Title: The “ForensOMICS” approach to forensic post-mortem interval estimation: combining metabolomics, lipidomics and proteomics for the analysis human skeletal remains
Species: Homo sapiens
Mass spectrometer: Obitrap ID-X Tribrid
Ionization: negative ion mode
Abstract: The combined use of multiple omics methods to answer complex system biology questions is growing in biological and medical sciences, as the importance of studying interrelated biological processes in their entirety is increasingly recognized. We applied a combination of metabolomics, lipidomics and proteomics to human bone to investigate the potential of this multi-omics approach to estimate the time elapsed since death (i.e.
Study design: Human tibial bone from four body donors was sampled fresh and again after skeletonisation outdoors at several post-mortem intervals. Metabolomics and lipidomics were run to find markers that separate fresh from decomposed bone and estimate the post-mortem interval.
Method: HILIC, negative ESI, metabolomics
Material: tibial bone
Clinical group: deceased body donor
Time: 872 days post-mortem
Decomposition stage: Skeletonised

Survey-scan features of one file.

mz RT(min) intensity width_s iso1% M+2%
835.646 9.37 5.5e4 6 - -
841.632 9.37 4.8e4 15 - -
839.619 9.37 4.6e4 6 - -
926.704 9.38 7.1e4 7 - -
982.647 9.38 4.8e4 4 - -
955.738 9.39 1.5e5 12 - -
900.691 9.39 8.9e4 6 50 -
1076.764 9.39 5.4e4 17 - -
856.685 9.40 5.2e4 4 - -
881.705 9.41 1.2e5 11 54 28
956.741 9.41 1.1e5 12 - -
714.415 9.41 4.6e4 18 44 -
914.697 9.42 5.4e4 6 - -
875.685 9.42 4.5e4 3 - -
830.669 9.43 5.5e4 5 - -
869.651 9.43 4.6e4 13 - -
1062.788 9.44 4.2e4 10 - -
1020.773 9.46 2.3e5 11 - -
867.647 9.46 1.5e5 9 56 -
937.733 9.46 8.3e4 15 - -
452.921 9.46 6.2e4 15 - -
1121.836 9.46 4.4e4 8 - -
1012.770 9.47 1.8e5 17 - -
1037.782 9.47 8.7e4 9 - -
667.605 9.47 8.0e4 5 - -
576.861 9.47 7.6e4 15 - -
980.733 9.47 6.3e4 11 - -
819.668 9.48 1.3e5 5 57 -
963.749 9.48 9.9e4 7 - -
811.627 9.48 5.8e4 14 - -
1041.711 9.50 5.1e4 9 - -
1043.772 9.51 2.0e5 29 - -
1006.796 9.51 1.5e5 8 - -
740.639 9.51 1.2e5 5 48 -
700.599 9.51 1.2e5 5 57 50
964.755 9.51 8.4e4 9 - -
1046.791 9.51 6.9e4 17 83 -
1059.772 9.51 5.3e4 14 71 -
1148.698 9.51 5.0e4 5 - -
727.619 9.51 4.7e4 5 - -
723.612 9.51 4.6e4 6 - -
779.638 9.51 4.6e4 4 62 -
778.616 9.51 4.4e4 4 - -
1086.726 9.52 1.9e5 5 67 32
874.695 9.52 1.5e5 4 46 -
1013.772 9.52 8.2e4 20 - -
1073.782 9.52 5.2e4 24 - -
1085.743 9.52 4.9e4 29 - -
939.748 9.53 1.1e5 12 71 -
910.656 9.53 8.9e4 5 - -
1038.787 9.53 6.3e4 21 - -
938.736 9.53 6.0e4 24 - -
693.620 9.54 7.9e4 7 36 -
749.628 9.54 6.4e4 6 50 -
982.714 9.54 4.6e4 4 - -
684.612 9.55 2.5e5 4 41 12
708.612 9.55 9.2e4 5 53 -
713.414 9.55 8.7e4 31 - -
919.672 9.55 7.6e4 5 - -
832.643 9.55 5.8e4 6 - -
825.643 9.55 5.4e4 9 55 -
668.573 9.56 2.2e5 5 - -
747.595 9.56 5.2e4 6 37 -
695.592 9.57 1.1e5 5 50 -
670.574 9.57 7.9e4 11 43 -
755.544 9.57 6.2e4 18 - -
1064.763 9.57 5.8e4 17 - -
983.752 9.58 1.5e5 15 63 -
847.687 9.58 7.3e4 5 67 -
720.558 9.59 7.7e4 6 45 -
885.704 9.60 2.5e5 5 71 17
636.592 9.60 6.2e4 6 - -
642.558 9.60 2.4e5 5 47 37
669.577 9.60 1.6e5 10 - -
682.596 9.60 1.2e5 5 42 -
704.617 9.60 1.0e5 11 52 -
1009.746 9.60 7.9e4 5 - -
1035.725 9.60 4.8e4 4 - -
1063.759 9.61 1.1e5 17 - -
1051.796 9.61 9.0e4 25 - -
714.623 9.61 7.2e4 5 - -
767.574 9.61 4.8e4 9 - -
720.571 9.62 7.3e4 5 - -
1017.801 9.63 1.9e5 11 75 -
1045.787 9.63 9.3e4 16 - -
972.660 9.63 8.9e4 22 - -
930.614 9.63 7.7e4 5 - -
1076.804 9.63 4.2e4 13 - -
1021.786 9.65 2.4e5 21 62 -
996.665 9.65 1.7e5 6 36 -
1057.632 9.65 1.5e5 6 65 22
973.666 9.65 1.2e5 6 70 -
917.647 9.65 1.0e5 5 57 -
839.659 9.65 9.1e4 5 52 -
1063.648 9.65 8.9e4 4 50 -
1077.820 9.65 8.4e4 15 - -
1125.619 9.65 5.2e4 7 - -
799.663 9.65 2.7e5 5 54 18
1048.768 9.65 1.1e5 7 - -
866.856 9.65 5.4e4 6 - -
